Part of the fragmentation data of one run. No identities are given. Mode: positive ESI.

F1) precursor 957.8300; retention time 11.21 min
WEAK, ≤ 10 % | 226.9501	482.5250
MEDIUM, 10–50 % | 453.3097	454.3117	455.3071	490.2894	492.2863	493.2804
STRONG, > 50 % | 489.2865	491.2820

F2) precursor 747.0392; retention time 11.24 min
MEDIUM, 10–50 % | 158.9639	226.9503	278.2166	495.5775	693.3405	710.3852	711.3740	744.8243	745.4792
STRONG, > 50 % | 709.3839

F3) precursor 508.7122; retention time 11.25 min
STRONG, > 50 % | 256.2997	270.3139	298.9711	380.2924	422.8171	439.1487	446.2706	469.3661	471.7889	506.5671

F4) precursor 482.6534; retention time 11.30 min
WEAK, ≤ 10 % | 226.9541	254.2828	255.2836	371.1630	428.4611	441.2909	480.3077
MEDIUM, 10–50 % | 256.2600	464.5145
STRONG, > 50 % | 480.5145

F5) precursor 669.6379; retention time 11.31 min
MEDIUM, 10–50 % | 243.9435	362.9163	406.3045	530.5041	566.9099	645.0930	662.5435	663.8399	667.4810
STRONG, > 50 % | 226.9514

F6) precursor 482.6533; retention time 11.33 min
WEAK, ≤ 10 % | 226.2516	256.2623	258.2773	282.3111	284.2861	441.2960	465.5195	466.5261
MEDIUM, 10–50 % | 254.2810
STRONG, > 50 % | 480.5127

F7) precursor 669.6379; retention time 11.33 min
MEDIUM, 10–50 % | 140.1423	240.2408	294.9398	378.9061	430.9203	464.8921	596.8964
STRONG, > 50 % | 158.9613	226.9530	362.9241

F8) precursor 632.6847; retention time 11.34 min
MEDIUM, 10–50 % | 227.9512	312.2505	361.8571	363.9364	630.2606
STRONG, > 50 % | 158.9628	226.9502	362.9254	430.9144	498.8953

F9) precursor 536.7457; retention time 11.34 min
STRONG, > 50 % | 158.9643	255.0656	265.9575	270.3062	284.2970	285.2895	363.2931	467.7881	533.4044	535.2349

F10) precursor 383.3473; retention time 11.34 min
WEAK, ≤ 10 % | 217.1010	231.1112	247.1249	257.1290
MEDIUM, 10–50 % | 259.1477	315.2140	317.2025	343.2284	344.2195
STRONG, > 50 % | 342.2210

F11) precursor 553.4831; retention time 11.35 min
WEAK, ≤ 10 % | 441.2151	442.2150	499.2845	551.0465	551.3538	551.6308
MEDIUM, 10–50 % | 498.2823	550.6284
STRONG, > 50 % | 497.2778

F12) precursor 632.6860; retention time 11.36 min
MEDIUM, 10–50 % | 237.1296	362.2675	363.2610	363.9249	495.5627	498.9006
STRONG, > 50 % | 158.9610	226.9500	362.9229	430.9112

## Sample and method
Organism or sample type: Cyanobacteria
Instrument: maXis
Preparation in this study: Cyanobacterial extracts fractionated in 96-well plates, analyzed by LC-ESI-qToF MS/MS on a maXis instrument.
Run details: method: LC-ESI-qToF MS/MS, maXis
Data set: Cyanobacteria
Repository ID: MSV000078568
